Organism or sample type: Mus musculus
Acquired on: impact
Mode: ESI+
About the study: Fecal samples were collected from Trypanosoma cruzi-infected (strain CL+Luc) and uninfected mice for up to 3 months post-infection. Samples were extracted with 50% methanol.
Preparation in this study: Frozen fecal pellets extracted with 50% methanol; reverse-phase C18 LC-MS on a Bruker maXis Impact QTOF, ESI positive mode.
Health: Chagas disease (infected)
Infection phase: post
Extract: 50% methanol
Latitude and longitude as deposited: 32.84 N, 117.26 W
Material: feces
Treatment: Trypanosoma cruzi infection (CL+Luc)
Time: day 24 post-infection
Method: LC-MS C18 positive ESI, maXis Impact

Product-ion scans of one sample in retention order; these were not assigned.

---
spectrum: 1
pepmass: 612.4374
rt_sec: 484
mz: [87.0508, 99.0854, 103.0443, 108.0915, 117.0577, 117.0959, 118.0966, 131.0755, 137.1115, 157.1279, 175.1366, 184.0774, 233.1778, 279.2364, 291.2200, 389.2146, 389.2532, 447.2555, 563.3516, 583.3974, 583.8989, 609.3521]
intensity: [2377, 4619, 1675, 3887, 1675, 10000, 1675, 4364, 2885, 5828, 5828, 1659, 2781, 1689, 1584, 2945, 2213, 2094, 2646, 3095, 2242, 1629]

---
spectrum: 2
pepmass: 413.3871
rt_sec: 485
mz: [149.1004, 150.1045, 151.0800, 175.1128, 189.1313, 190.1335, 191.1101]
intensity: [10000, 1169, 2883, 529, 3789, 462, 1245]

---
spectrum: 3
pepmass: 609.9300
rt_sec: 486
mz: [99.0856, 108.0903, 115.0795, 117.0590, 117.0957, 131.0729, 157.1259, 175.1015, 175.1362, 233.1798, 291.2215, 389.2177, 389.2489, 447.2564, 471.3791, 505.2971, 506.2954, 563.3379, 583.4026, 583.8959, 606.8994, 607.3931]
intensity: [2710, 3262, 2520, 4287, 10000, 2673, 2991, 1543, 6396, 3486, 1307, 2639, 2627, 3086, 1495, 3252, 1449, 2297, 4241, 1508, 1284, 1401]

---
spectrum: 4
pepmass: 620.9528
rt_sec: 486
mz: [99.0844, 103.0456, 108.0899, 117.0972, 131.0752, 157.1284, 175.1358, 233.1765, 291.2190, 375.1974, 433.2413, 455.9869, 477.9874, 491.2696, 540.0062, 549.3146, 558.0156, 583.3784, 605.3524, 607.3710, 618.4144, 619.3857]
intensity: [3721, 4331, 3130, 5400, 5171, 4009, 2939, 2367, 1927, 2100, 3816, 1775, 3264, 1851, 7041, 1851, 2023, 2900, 1870, 2654, 2195, 10000]

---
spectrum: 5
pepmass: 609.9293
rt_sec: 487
mz: [81.0358, 87.0507, 99.0853, 115.0805, 117.0609, 117.0955, 157.1271, 175.1376, 186.1269, 233.1795, 313.2038, 331.2122, 389.2159, 389.2519, 447.2602, 487.3250, 505.3042, 506.3078, 563.3446, 564.3420, 583.3972, 583.8968]
intensity: [1058, 1775, 1616, 1515, 3093, 10000, 2203, 6304, 1094, 2391, 1732, 2159, 2159, 1674, 2581, 1072, 2834, 1659, 3826, 1326, 4116, 1609]

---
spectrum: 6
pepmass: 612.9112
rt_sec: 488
mz: [99.0846, 115.0803, 117.0583, 117.0967, 131.0763, 157.1267, 175.1033, 175.1358, 233.1762, 255.1609, 279.2402, 313.2043, 331.1746, 389.2205, 389.2504, 447.2599, 448.2950, 505.2998, 545.3640, 563.3476, 583.3931, 583.8954]
intensity: [2143, 2223, 2865, 10000, 2529, 1817, 2044, 6952, 2431, 2044, 2034, 4296, 2193, 4454, 4347, 6560, 1965, 4969, 2538, 4643, 7371, 4534]

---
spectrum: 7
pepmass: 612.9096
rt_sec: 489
mz: [115.0811, 117.0598, 117.0959, 131.0751, 157.1271, 175.1369, 186.1227, 233.1770, 255.1601, 313.2013, 331.1738, 331.2086, 371.2103, 389.2183, 389.2537, 447.2573, 448.2581, 505.3002, 563.3416, 583.3956, 583.8978, 611.3974]
intensity: [3190, 6988, 10000, 2211, 3620, 9422, 2344, 5696, 2760, 4955, 2582, 2715, 2685, 9492, 4746, 7743, 2627, 7818, 6068, 8602, 4168, 2951]

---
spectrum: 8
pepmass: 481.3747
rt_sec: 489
mz: [95.0886, 165.0955, 321.2780, 397.3084, 478.3018, 479.3153]
intensity: [623, 1753, 3516, 422, 848, 10000]

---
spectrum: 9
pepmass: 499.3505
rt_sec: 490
mz: [155.0182, 314.0923, 481.3315, 482.3315, 483.3452, 496.3170, 497.3625]
intensity: [985, 972, 2980, 1009, 1275, 1136, 10000]

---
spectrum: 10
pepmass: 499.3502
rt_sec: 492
mz: [133.0930, 496.3473, 497.3616]
intensity: [1467, 1714, 10000]

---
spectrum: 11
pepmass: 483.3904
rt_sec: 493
mz: [175.1142, 321.2772, 331.2609, 453.3770, 454.3792, 480.3205, 481.2578, 481.3675]
intensity: [529, 653, 506, 699, 699, 506, 1179, 10000]

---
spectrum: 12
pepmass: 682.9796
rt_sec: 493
mz: [87.0505, 99.0856, 103.0439, 108.0906, 115.0797, 117.0955, 147.0688, 157.1261, 175.1376, 186.1284, 205.1095, 233.1776, 291.2185, 313.2041, 361.1866, 389.2530, 419.2243, 477.2683, 535.3123, 593.3522, 651.3948, 679.4565]
intensity: [2217, 2017, 3069, 1981, 1666, 10000, 1775, 2927, 6934, 2605, 1661, 4077, 1907, 1736, 2262, 2532, 1862, 3350, 1981, 2698, 3123, 1609]

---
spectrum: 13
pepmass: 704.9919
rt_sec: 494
mz: [103.0443, 108.0905, 115.0794, 117.0956, 131.0744, 157.1266, 175.1368, 186.1250, 233.1788, 313.2011, 331.2110, 389.2527, 405.2096, 447.2974, 521.2934, 579.3289, 637.3785, 695.4184, 696.4295, 701.4676, 701.9690, 702.4790]
intensity: [2727, 1885, 2249, 10000, 2573, 4048, 8345, 2019, 4651, 1464, 2096, 2067, 2220, 2881, 1694, 1531, 2583, 2573, 1827, 5981, 2612, 1981]

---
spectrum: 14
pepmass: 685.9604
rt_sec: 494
mz: [87.0492, 103.0437, 115.0798, 117.0958, 147.0694, 157.1089, 157.1251, 175.1377, 186.1281, 233.1780, 303.1399, 313.1985, 361.1871, 389.2541, 419.2283, 447.2939, 477.2698, 505.3363, 535.3137, 593.3519, 594.3599, 651.3928]
intensity: [2185, 3884, 2746, 10000, 2155, 3252, 3721, 9384, 2674, 4871, 2431, 4679, 2817, 6098, 5746, 4728, 4147, 2471, 4728, 4960, 2408, 6121]

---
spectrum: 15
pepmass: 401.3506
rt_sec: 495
mz: [95.0906, 97.0700, 105.0752, 107.0900, 109.0697, 109.1063, 110.0734, 121.1069, 123.0855, 133.1058, 135.1205, 147.1220, 149.1374, 159.1210, 161.1358, 175.1524, 177.1322, 299.2392, 365.3220, 383.3319, 384.3389, 401.3460]
intensity: [834, 6460, 658, 665, 10000, 619, 643, 906, 1653, 687, 800, 1000, 996, 1016, 694, 889, 807, 1721, 712, 2688, 851, 3027]

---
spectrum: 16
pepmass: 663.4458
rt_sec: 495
mz: [99.0864, 103.0449, 108.0908, 115.0800, 117.0957, 157.1071, 157.1268, 175.1365, 186.1272, 233.1763, 313.2018, 371.2415, 375.2040, 389.2575, 433.2431, 447.2942, 491.2839, 549.3292, 607.3632, 608.3690, 634.4304, 661.4590]
intensity: [4183, 6924, 2693, 3122, 10000, 4067, 2458, 6861, 3535, 3076, 2982, 2647, 3810, 4723, 5876, 5746, 5339, 4661, 2927, 2358, 3083, 3208]

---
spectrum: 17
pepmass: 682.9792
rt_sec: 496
mz: [99.0866, 103.0437, 117.0960, 157.1078, 157.1246, 175.1379, 177.1185, 186.1284, 205.1115, 233.1797, 291.2231, 313.2023, 361.1837, 389.2519, 419.2266, 447.2963, 477.2690, 505.3434, 535.3059, 593.3498, 651.3937, 679.4601]
intensity: [2461, 3997, 10000, 2043, 1772, 9346, 1783, 2145, 2947, 5293, 1727, 1998, 2235, 3069, 3352, 2336, 2145, 1964, 3726, 3713, 2664, 5024]

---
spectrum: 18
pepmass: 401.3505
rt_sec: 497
mz: [95.0914, 97.0702, 107.0909, 109.0697, 109.1064, 110.0731, 121.1061, 123.0855, 123.1222, 133.1060, 135.1218, 145.1050, 147.1215, 149.1374, 159.1214, 161.1381, 163.1158, 177.1301, 299.2400, 365.3245, 383.3340, 384.3371]
intensity: [986, 6807, 668, 10000, 978, 873, 1104, 1907, 715, 822, 761, 678, 841, 832, 687, 671, 815, 729, 1516, 769, 2382, 654]

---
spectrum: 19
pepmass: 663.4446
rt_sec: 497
mz: [81.0364, 87.0501, 103.0441, 108.0918, 117.0963, 118.1008, 157.1124, 175.1365, 186.1284, 233.1763, 313.1998, 331.2153, 375.2033, 389.2531, 433.2431, 447.2997, 491.2831, 505.3349, 549.3275, 607.3684, 634.9316, 661.4626]
intensity: [2534, 1852, 5621, 1474, 10000, 1511, 1778, 7003, 1815, 3106, 3466, 2839, 4267, 5576, 5206, 2728, 3823, 1990, 3823, 3833, 1650, 2277]

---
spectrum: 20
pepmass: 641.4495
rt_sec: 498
mz: [81.0348, 99.0860, 108.0895, 115.0801, 117.0590, 117.0954, 157.1257, 166.1336, 175.1375, 186.1299, 233.1797, 255.1612, 313.1996, 331.2100, 389.2202, 389.2497, 447.2622, 505.3022, 563.3424, 612.4155, 612.9193, 621.3865]
intensity: [1409, 2417, 2663, 1862, 3153, 9915, 4433, 1654, 10000, 2493, 4586, 1486, 1951, 2145, 3697, 2959, 4342, 4524, 3423, 4743, 4007, 4059]

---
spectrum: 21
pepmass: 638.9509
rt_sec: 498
mz: [87.0503, 99.0850, 108.0906, 115.0799, 117.0602, 117.0960, 157.1105, 157.1282, 175.1000, 175.1371, 186.1264, 233.1775, 313.1983, 331.2122, 389.2123, 389.2509, 447.2551, 505.3032, 563.3480, 612.4140, 612.9175, 621.3866]
intensity: [1674, 1689, 2852, 2505, 2081, 10000, 2030, 2793, 1704, 7417, 2496, 2695, 1475, 1963, 1622, 1630, 3362, 2986, 2764, 2852, 2793, 1926]

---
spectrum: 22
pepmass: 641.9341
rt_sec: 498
mz: [99.0859, 115.0790, 117.0588, 117.0961, 157.1104, 157.1246, 175.1377, 233.1786, 255.1566, 313.2039, 331.1798, 331.2095, 389.2178, 389.2522, 447.2607, 448.2993, 505.3000, 505.3318, 563.3379, 612.4136, 612.9128, 621.3801]
intensity: [1691, 1748, 2988, 10000, 2029, 2698, 6295, 4819, 2133, 2321, 1823, 2780, 4134, 4341, 3863, 1701, 3072, 2538, 3946, 6943, 2669, 2903]

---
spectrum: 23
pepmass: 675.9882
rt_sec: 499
mz: [81.0395, 99.0858, 103.0819, 108.0921, 115.0785, 117.0964, 131.0741, 133.0907, 175.1369, 233.1776, 313.2032, 405.2437, 447.2549, 447.2901, 461.2747, 579.3708, 615.3977, 637.4243, 641.4152, 641.9199, 642.4295, 674.4158]
intensity: [2437, 2571, 1879, 3367, 3232, 10000, 9121, 3298, 7021, 3267, 2369, 2419, 2030, 2437, 1980, 3706, 2047, 2133, 7461, 5093, 3435, 3723]

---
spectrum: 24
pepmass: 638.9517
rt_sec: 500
mz: [87.0491, 99.0846, 115.0808, 117.0597, 117.0949, 157.1102, 157.1252, 175.1375, 233.1761, 313.2002, 331.1849, 331.2092, 371.2407, 389.2173, 389.2525, 447.2591, 448.2608, 505.2979, 563.3396, 612.4164, 612.9161, 621.3867]
intensity: [1517, 3262, 2004, 3821, 10000, 1893, 2983, 7563, 2859, 3027, 1627, 2140, 1777, 4702, 2218, 5605, 1550, 3140, 2898, 4429, 2542, 2964]

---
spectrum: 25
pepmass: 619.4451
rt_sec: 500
mz: [87.0499, 89.0646, 99.0852, 101.1027, 108.0912, 115.0810, 117.0961, 131.0753, 133.0895, 137.1124, 157.1253, 175.1356, 233.1749, 291.2224, 389.2444, 393.9710, 540.0073, 558.0161, 583.4023, 583.8959, 616.3849, 617.4343]
intensity: [5806, 2156, 5662, 2536, 9073, 3957, 10000, 3838, 3057, 4266, 7511, 5806, 4385, 2488, 2606, 2536, 4857, 2606, 4194, 2275, 3673, 3863]

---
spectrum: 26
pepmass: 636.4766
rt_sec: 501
mz: [87.0501, 99.0867, 108.0904, 115.0807, 117.0596, 117.0952, 157.1272, 175.1005, 175.1373, 233.1790, 313.2009, 331.2081, 389.2196, 389.2490, 447.2606, 505.3069, 563.3384, 581.2425, 612.4186, 621.3770, 634.4291, 634.9295]
intensity: [937, 1545, 1032, 1113, 2690, 5928, 2759, 989, 4941, 1593, 1094, 1270, 2040, 2021, 2559, 1536, 2358, 1816, 1017, 1750, 10000, 6494]

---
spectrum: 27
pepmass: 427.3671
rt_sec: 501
mz: [137.0999, 149.1004, 159.1219, 163.1175, 165.0954, 166.0983, 177.0958, 189.1301, 191.1111, 203.1105, 205.1249, 427.3645]
intensity: [702, 1510, 427, 890, 10000, 851, 903, 486, 967, 671, 1494, 689]

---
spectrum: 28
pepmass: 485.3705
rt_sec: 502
mz: [482.3748, 483.3818]
intensity: [1738, 10000]

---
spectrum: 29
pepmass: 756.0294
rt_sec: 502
mz: [99.0859, 103.0439, 108.0910, 115.0804, 117.0961, 133.0912, 137.1115, 157.1086, 157.1261, 158.0796, 175.1378, 186.1274, 233.1772, 244.1683, 333.1559, 389.2554, 507.2793, 565.3201, 623.3639, 681.4043, 739.4433, 752.5046]
intensity: [4097, 3381, 2737, 3630, 10000, 2317, 2102, 3650, 4875, 2290, 8882, 3936, 5259, 2228, 2218, 2585, 3311, 3372, 3096, 3157, 4285, 2988]

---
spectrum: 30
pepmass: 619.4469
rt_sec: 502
mz: [87.0510, 99.0859, 108.0891, 115.0809, 117.0972, 131.0763, 133.0918, 137.1116, 157.1287, 171.1036, 175.1374, 233.1777, 331.9498, 393.9786, 447.2861, 540.0028, 583.3891, 583.9029, 616.0645, 616.4073, 616.7302, 617.3965]
intensity: [4290, 4619, 2284, 3171, 10000, 2893, 1954, 3198, 4468, 2284, 7993, 5586, 2157, 2715, 2157, 4695, 2539, 2893, 4390, 7920, 4390, 3096]

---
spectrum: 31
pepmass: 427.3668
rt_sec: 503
mz: [83.0906, 107.0903, 109.1075, 119.0921, 137.1011, 149.1005, 149.1382, 151.0832, 163.0783, 163.1162, 165.0962, 166.0991, 177.0951, 189.0956, 190.1033, 191.1103, 203.1098, 205.1257, 219.1372, 231.1438]
intensity: [472, 601, 656, 422, 816, 1522, 798, 546, 628, 775, 10000, 1174, 1133, 546, 591, 986, 1179, 2297, 482, 633]

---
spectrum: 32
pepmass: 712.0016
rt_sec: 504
mz: [87.0502, 99.0868, 103.0453, 108.0925, 115.0808, 117.0960, 147.0686, 157.1260, 175.1376, 205.1104, 233.1774, 331.2149, 361.1837, 389.2554, 419.2275, 447.2963, 477.2686, 505.3390, 535.3129, 593.3491, 651.3923, 709.4403]
intensity: [2170, 2944, 2769, 2510, 2039, 7842, 2394, 3689, 10000, 1688, 3557, 1713, 1610, 3169, 1752, 2598, 2637, 1504, 1970, 2263, 2325, 2146]

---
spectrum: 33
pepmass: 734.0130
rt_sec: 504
mz: [87.0495, 99.0864, 103.0444, 108.0904, 115.0812, 117.0962, 157.1261, 175.1371, 186.1304, 233.1778, 313.2016, 331.2115, 389.2520, 447.2953, 463.2518, 505.3351, 521.2945, 563.3843, 579.3398, 637.3741, 695.4152, 730.4968]
intensity: [2003, 3081, 3125, 2878, 2313, 10000, 3264, 7251, 1635, 4087, 1490, 1715, 2057, 3301, 1522, 1768, 2126, 1469, 1747, 2249, 2190, 2367]

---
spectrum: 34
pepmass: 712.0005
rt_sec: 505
mz: [87.0496, 99.0872, 103.0444, 108.0909, 115.0811, 117.0957, 157.1266, 175.1378, 186.1279, 233.1794, 291.2240, 313.2028, 389.2563, 419.2292, 447.2965, 477.2705, 505.3341, 535.3063, 593.3534, 651.3923, 709.4354, 710.4391]
intensity: [1901, 2290, 3367, 2129, 2223, 10000, 3066, 7695, 2375, 3931, 1614, 2362, 3325, 2825, 2313, 2008, 1865, 2421, 2188, 2246, 3142, 1788]

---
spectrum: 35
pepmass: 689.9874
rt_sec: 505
mz: [87.0499, 99.0861, 103.0441, 108.0911, 115.0801, 117.0957, 157.1091, 157.1276, 161.0836, 175.1372, 186.1292, 233.1791, 291.2203, 313.1971, 331.2130, 375.2017, 389.2558, 433.2413, 447.2914, 549.3273, 607.3705, 665.4105]
intensity: [2852, 3062, 3379, 1927, 2194, 10000, 1996, 3691, 2206, 7988, 2410, 3508, 2103, 2013, 2155, 1661, 2834, 2206, 2268, 1962, 2103, 2676]

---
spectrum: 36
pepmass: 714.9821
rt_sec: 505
mz: [87.0499, 103.0444, 115.0811, 117.0965, 157.1077, 157.1253, 175.1377, 186.1288, 233.1780, 313.2008, 331.2149, 361.1874, 389.2524, 419.2272, 447.2910, 477.2688, 505.3384, 535.3069, 593.3531, 594.3568, 651.3954, 709.4318]
intensity: [2586, 3211, 2061, 10000, 3766, 2694, 7177, 2534, 4367, 2854, 2419, 3569, 3550, 2132, 3122, 4180, 2171, 3734, 4774, 1890, 3185, 4499]

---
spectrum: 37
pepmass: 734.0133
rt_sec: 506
mz: [87.0494, 99.0854, 103.0450, 108.0899, 115.0797, 117.0964, 157.1255, 175.1366, 186.1275, 233.1783, 313.2019, 405.2101, 447.2986, 463.2530, 505.3369, 521.2946, 563.3786, 637.3826, 695.4204, 729.9939, 730.4964, 730.9948]
intensity: [1862, 3464, 2578, 1431, 1846, 10000, 3147, 5981, 2114, 4561, 1635, 1577, 2374, 2910, 2448, 1586, 1586, 1544, 2764, 2537, 6113, 3772]

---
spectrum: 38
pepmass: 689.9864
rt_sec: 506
mz: [87.0493, 99.0850, 103.0446, 115.0800, 117.0956, 157.1107, 157.1249, 161.0853, 175.1380, 186.1292, 233.1790, 313.2008, 317.1583, 375.2054, 389.2551, 433.2426, 447.2942, 491.2832, 505.3362, 549.3212, 607.3682, 665.4138]
intensity: [2664, 2551, 4153, 2422, 9790, 2991, 2883, 2759, 10000, 2133, 5122, 2363, 2058, 3167, 3157, 3533, 2808, 3032, 2224, 3826, 2605, 2744]

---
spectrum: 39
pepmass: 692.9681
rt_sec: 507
mz: [87.0499, 103.0432, 115.0805, 117.0962, 157.1083, 157.1252, 175.1367, 186.1299, 233.1765, 313.2027, 331.2119, 375.2006, 389.2540, 433.2419, 447.2962, 491.2844, 505.3342, 549.3277, 607.3690, 663.4548, 665.4098, 666.4116]
intensity: [2144, 2761, 1798, 10000, 2845, 2186, 5690, 2059, 3869, 2518, 3082, 4692, 4754, 4027, 3488, 4328, 2302, 4273, 3008, 1962, 4420, 2362]

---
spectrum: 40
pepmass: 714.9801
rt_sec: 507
mz: [87.0494, 99.0846, 103.0435, 115.0786, 117.0966, 133.0930, 157.1079, 157.1260, 175.1364, 186.1281, 233.1794, 291.2193, 313.2034, 361.1872, 389.2556, 419.2222, 447.2921, 477.2654, 593.3566, 651.3859, 709.4434, 710.4458]
intensity: [2971, 2807, 2313, 2831, 10000, 2692, 4689, 4222, 9621, 2200, 6361, 2213, 2377, 2426, 5863, 2415, 2692, 2957, 3172, 3299, 3551, 2301]

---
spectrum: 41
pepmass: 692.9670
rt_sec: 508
mz: [87.0494, 99.0865, 103.0445, 115.0809, 117.0963, 131.0744, 133.0910, 157.1264, 175.1372, 186.1266, 233.1793, 331.2134, 375.2028, 389.2542, 433.2456, 447.2932, 491.2822, 505.3328, 549.3297, 607.3684, 665.4091, 691.4550]
intensity: [2350, 2664, 2708, 3353, 10000, 2744, 2262, 2548, 7489, 3022, 4542, 1859, 2350, 4049, 3970, 3040, 5058, 1904, 2199, 2395, 4926, 2826]

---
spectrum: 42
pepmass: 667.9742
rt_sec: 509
mz: [87.0486, 99.0862, 108.0901, 115.0800, 117.0600, 117.0954, 133.0909, 157.1257, 175.1359, 233.1816, 291.2154, 331.2087, 389.2190, 389.2515, 447.2599, 447.2898, 505.2991, 563.3407, 621.3790, 641.4359, 641.9396, 665.4758]
intensity: [2778, 2363, 2542, 3313, 2732, 10000, 1912, 5049, 7769, 4976, 2815, 2220, 2233, 4167, 2756, 3384, 2067, 3528, 2922, 2791, 2067, 4084]

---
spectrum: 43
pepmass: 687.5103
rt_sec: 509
mz: [99.0852, 103.0433, 108.0903, 115.0822, 117.0965, 131.0752, 133.0902, 157.1259, 175.1368, 186.1286, 233.1788, 313.2010, 331.2094, 389.2529, 433.2462, 447.2884, 491.2876, 607.3687, 665.4028, 684.4382, 685.4623, 685.9655]
intensity: [1259, 988, 817, 1525, 5513, 1279, 782, 2056, 5444, 1765, 2874, 747, 837, 1204, 928, 1003, 1229, 1008, 1083, 1429, 10000, 6528]

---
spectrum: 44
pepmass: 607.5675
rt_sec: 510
mz: [95.0917, 109.1061, 117.0951, 123.1218, 135.1203, 137.1377, 149.1375, 163.1532, 175.1506, 177.1688, 189.1687, 191.1833, 203.1836, 205.1991, 215.1829, 217.2005, 243.2148, 257.2314, 259.2455, 285.2619, 369.3541, 370.3573]
intensity: [746, 794, 619, 1014, 898, 699, 1057, 922, 671, 594, 1017, 869, 1246, 1118, 803, 963, 892, 1030, 756, 1450, 10000, 2343]

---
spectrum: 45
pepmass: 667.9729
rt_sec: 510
mz: [87.0502, 99.0857, 115.0809, 117.0586, 117.0958, 157.1260, 175.1012, 175.1367, 186.1282, 233.1795, 255.1587, 389.2207, 389.2489, 447.2585, 447.2950, 505.3090, 563.3425, 621.3838, 641.4365, 664.7621, 665.0993, 665.4354]
intensity: [1732, 2040, 2394, 3726, 10000, 2112, 1743, 6064, 2286, 2876, 1410, 2035, 2142, 3301, 2275, 2189, 3013, 1814, 2184, 1907, 2496, 1897]

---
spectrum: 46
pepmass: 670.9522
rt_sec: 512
mz: [99.0855, 117.0594, 117.0958, 175.1372, 186.1124, 186.1257, 233.1786, 255.1582, 313.2009, 331.1738, 331.2108, 371.2439, 389.2183, 389.2534, 429.2901, 447.2648, 505.2968, 505.3307, 563.3425, 621.3821, 641.4368, 641.9415]
intensity: [2822, 3133, 10000, 5695, 2433, 2536, 4035, 2277, 2666, 1869, 2854, 2018, 3269, 5463, 1874, 5301, 3665, 2555, 6058, 4903, 4637, 2765]

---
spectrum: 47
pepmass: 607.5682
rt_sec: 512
mz: [87.0503, 115.0787, 117.0958, 131.0757, 135.1212, 137.1372, 147.1198, 163.1517, 175.1387, 177.1644, 189.1692, 205.1982, 217.1989, 243.2149, 257.2297, 285.2580, 331.2146, 369.3569, 370.3563, 447.2979, 605.3749, 606.0491]
intensity: [1298, 1179, 2170, 1116, 1277, 1172, 1089, 1228, 1835, 1005, 1835, 1444, 1012, 1152, 1633, 1047, 1116, 10000, 3748, 2017, 1193, 1158]

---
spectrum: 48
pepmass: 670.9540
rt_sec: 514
mz: [99.0845, 115.0793, 117.0586, 117.0957, 157.1080, 157.1277, 175.1372, 186.1298, 233.1771, 313.1999, 331.1742, 331.2139, 371.2417, 389.2178, 389.2545, 447.2567, 447.2969, 505.3027, 563.3484, 621.3835, 641.4356, 669.4363]
intensity: [3091, 2175, 4745, 10000, 3442, 3455, 7846, 3135, 4455, 2612, 2441, 3572, 2857, 4402, 4979, 3528, 5853, 6301, 4017, 3997, 3752, 2484]

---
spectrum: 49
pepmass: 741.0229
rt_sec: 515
mz: [87.0500, 99.0857, 103.0441, 108.0912, 115.0804, 117.0959, 157.1267, 175.1366, 186.1291, 205.1116, 233.1781, 291.2192, 389.2523, 419.2242, 447.2927, 477.2650, 505.3393, 535.3088, 563.3773, 621.4203, 651.3997, 709.4321]
intensity: [2744, 2986, 3862, 3201, 3398, 10000, 5142, 8970, 3196, 1855, 5205, 1625, 2693, 1948, 3779, 1909, 1870, 2198, 1788, 1656, 1840, 2284]

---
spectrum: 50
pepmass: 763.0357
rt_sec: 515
mz: [87.0495, 99.0846, 103.0449, 115.0799, 117.0960, 157.1086, 157.1263, 175.1369, 186.1293, 233.1782, 291.2214, 389.2560, 405.2119, 447.2978, 463.2553, 505.3369, 521.3016, 579.3337, 637.3727, 695.4199, 753.4632, 759.5197]
intensity: [1895, 2729, 2374, 3481, 9951, 2156, 3237, 10000, 2255, 4448, 2299, 2668, 1736, 2517, 2069, 1921, 2314, 1899, 2522, 2473, 2308, 1888]

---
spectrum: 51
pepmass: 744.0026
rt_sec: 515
mz: [87.0501, 99.0852, 103.0440, 108.0897, 115.0815, 117.0958, 157.1071, 157.1271, 175.1371, 186.1285, 233.1777, 361.1866, 389.2533, 419.2265, 447.2935, 477.2665, 505.3391, 535.3113, 563.3738, 593.3530, 651.3945, 709.4382]
intensity: [2405, 3512, 3349, 2152, 2438, 10000, 4331, 4402, 7954, 4351, 5056, 2082, 5193, 2896, 4239, 2825, 3560, 2240, 2803, 3149, 3126, 3957]

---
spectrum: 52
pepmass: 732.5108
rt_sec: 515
mz: [99.0862, 103.0443, 108.0906, 115.0803, 117.0962, 137.1096, 147.0708, 157.1270, 175.1369, 205.1114, 233.1793, 419.2301, 447.2899, 477.2698, 505.3316, 535.3109, 563.3758, 593.3521, 651.3906, 709.4366, 729.4814, 729.9862]
intensity: [3127, 3293, 2256, 4148, 10000, 1844, 1918, 3835, 8403, 1417, 4111, 1667, 1672, 1746, 1449, 2095, 1428, 2407, 2391, 2178, 3193, 1564]

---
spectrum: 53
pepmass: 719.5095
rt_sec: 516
mz: [87.0497, 99.0861, 103.0445, 108.0912, 115.0784, 117.0964, 137.1119, 157.1263, 161.0856, 166.1342, 175.1368, 186.1283, 233.1787, 291.2200, 313.2014, 375.2010, 389.2504, 433.2430, 447.2938, 491.2827, 607.3677, 665.4045]
intensity: [2133, 2263, 2394, 2124, 2218, 10000, 1621, 3425, 1603, 1375, 6475, 2183, 4258, 1544, 1504, 1571, 1891, 1725, 2183, 2142, 1571, 2133]

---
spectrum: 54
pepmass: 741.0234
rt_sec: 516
mz: [87.0494, 99.0854, 103.0440, 108.0902, 115.0801, 117.0961, 157.1084, 157.1262, 175.1371, 186.1280, 233.1776, 313.2004, 331.2103, 389.2557, 419.2239, 447.2939, 477.2704, 505.3361, 593.3519, 651.3902, 709.4340, 737.5009]
intensity: [2369, 2908, 2438, 2717, 3354, 10000, 1715, 3933, 8247, 2766, 4487, 2263, 1702, 2502, 2109, 4094, 2216, 1794, 1561, 1537, 2006, 2054]

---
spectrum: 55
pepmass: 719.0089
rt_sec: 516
mz: [87.0494, 99.0860, 103.0435, 108.0913, 115.0801, 117.0954, 137.1117, 157.1101, 157.1256, 175.1371, 186.1281, 233.1780, 313.2023, 375.2021, 389.2523, 433.2413, 447.2931, 491.2849, 505.3368, 549.3240, 607.3685, 665.4083]
intensity: [1776, 2607, 2310, 3032, 1647, 10000, 1584, 1831, 2810, 7539, 2368, 3699, 1487, 1577, 1689, 2313, 2012, 2389, 1237, 1947, 2469, 2856]

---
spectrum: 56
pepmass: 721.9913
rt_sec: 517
mz: [99.0853, 103.0440, 115.0798, 117.0961, 157.1078, 157.1261, 161.0843, 175.1372, 186.1275, 233.1783, 313.2020, 331.2106, 375.2004, 389.2552, 433.2429, 447.2956, 491.2862, 505.3365, 549.3279, 563.3753, 607.3696, 665.4135]
intensity: [3104, 4213, 2037, 10000, 2086, 3503, 1716, 5468, 4090, 4776, 2888, 2316, 2513, 4583, 2783, 3259, 3387, 2912, 3156, 1826, 4100, 3215]

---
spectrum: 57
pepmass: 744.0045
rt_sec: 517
mz: [99.0858, 103.0439, 115.0804, 117.0961, 157.1102, 157.1266, 175.1358, 186.1285, 233.1784, 313.2007, 331.2111, 389.2535, 419.2275, 447.2947, 477.2666, 505.3351, 535.3080, 563.3812, 593.3522, 621.4215, 651.3900, 709.4332]
intensity: [2749, 3590, 2690, 10000, 2827, 4247, 6393, 4589, 5156, 3428, 3356, 4905, 2158, 6635, 2917, 3787, 2554, 2474, 3287, 2500, 3575, 3140]

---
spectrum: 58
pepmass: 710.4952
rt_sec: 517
mz: [99.0868, 103.0448, 108.0914, 115.0802, 117.0961, 131.0746, 133.0894, 157.1264, 161.0865, 175.1371, 233.1783, 375.2006, 433.2406, 434.2457, 491.2837, 492.2929, 549.3253, 607.3617, 608.3749, 665.4094, 707.4702, 707.9848]
intensity: [2319, 3755, 2427, 3940, 10000, 1570, 1584, 5195, 3748, 9277, 2705, 3911, 3105, 1356, 2791, 1564, 3140, 3506, 1755, 3640, 2634, 1449]

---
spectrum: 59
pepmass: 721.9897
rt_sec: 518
mz: [99.0854, 103.0443, 117.0956, 157.1082, 157.1268, 161.0840, 175.1374, 186.1273, 233.1786, 313.2038, 331.2112, 375.2018, 389.2541, 433.2419, 447.2929, 491.2858, 505.3382, 549.3250, 563.3723, 607.3726, 665.4072, 692.4769]
intensity: [2573, 3258, 10000, 2953, 3659, 2649, 6861, 3056, 4322, 2472, 2542, 3282, 5059, 3404, 4545, 3689, 3246, 3561, 1919, 2831, 3511, 2039]

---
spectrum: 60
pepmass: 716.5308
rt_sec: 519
mz: [99.0850, 103.0440, 108.0928, 115.0807, 117.0959, 157.1278, 161.0876, 175.1373, 186.1274, 233.1775, 375.2028, 389.2527, 433.2400, 447.2927, 491.2856, 505.3372, 607.3749, 665.4105, 713.4581, 713.7949, 714.4783, 714.9843]
intensity: [2795, 4497, 2031, 3262, 10000, 3638, 1949, 7593, 2268, 5664, 2146, 4280, 3152, 2598, 2229, 1962, 2974, 2878, 7573, 5088, 8779, 5835]

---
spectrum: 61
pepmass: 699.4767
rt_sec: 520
mz: [87.0495, 89.0659, 99.0856, 108.0909, 115.0799, 117.0959, 133.0915, 157.1264, 175.1375, 177.1191, 186.1283, 233.1779, 255.1596, 331.2101, 389.2177, 389.2544, 447.2868, 505.3066, 563.3445, 621.3823, 670.9552, 679.4318]
intensity: [2692, 2329, 3372, 2346, 3306, 10000, 3353, 4136, 9339, 2477, 4704, 4601, 2636, 2068, 2058, 3940, 5123, 3568, 2702, 4293, 2104, 2300]

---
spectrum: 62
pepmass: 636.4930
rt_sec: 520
mz: [81.0361, 87.0494, 99.0861, 108.0922, 115.0808, 117.0962, 157.1089, 157.1275, 175.1375, 233.1804, 313.2026, 331.2095, 371.2424, 389.2523, 390.2549, 445.2801, 447.2954, 505.3384, 506.3354, 561.3616, 563.3730, 621.4153]
intensity: [1304, 1901, 2876, 2072, 2429, 10000, 1349, 3123, 7363, 3413, 2952, 2542, 1543, 5737, 1342, 1245, 5215, 5352, 1364, 1267, 3442, 2959]

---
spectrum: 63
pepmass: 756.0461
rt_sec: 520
mz: [81.0376, 99.0860, 108.0913, 115.0805, 117.0953, 131.0753, 157.1101, 157.1260, 175.1377, 177.1164, 186.1298, 233.1788, 291.2168, 389.2552, 391.2306, 449.2766, 505.3337, 507.3180, 565.3518, 623.3982, 681.4399, 739.4796]
intensity: [1925, 4441, 1886, 3311, 10000, 1915, 2722, 3281, 9438, 3074, 1886, 3477, 1915, 2495, 2495, 1837, 2603, 1827, 2161, 2495, 3005, 2712]
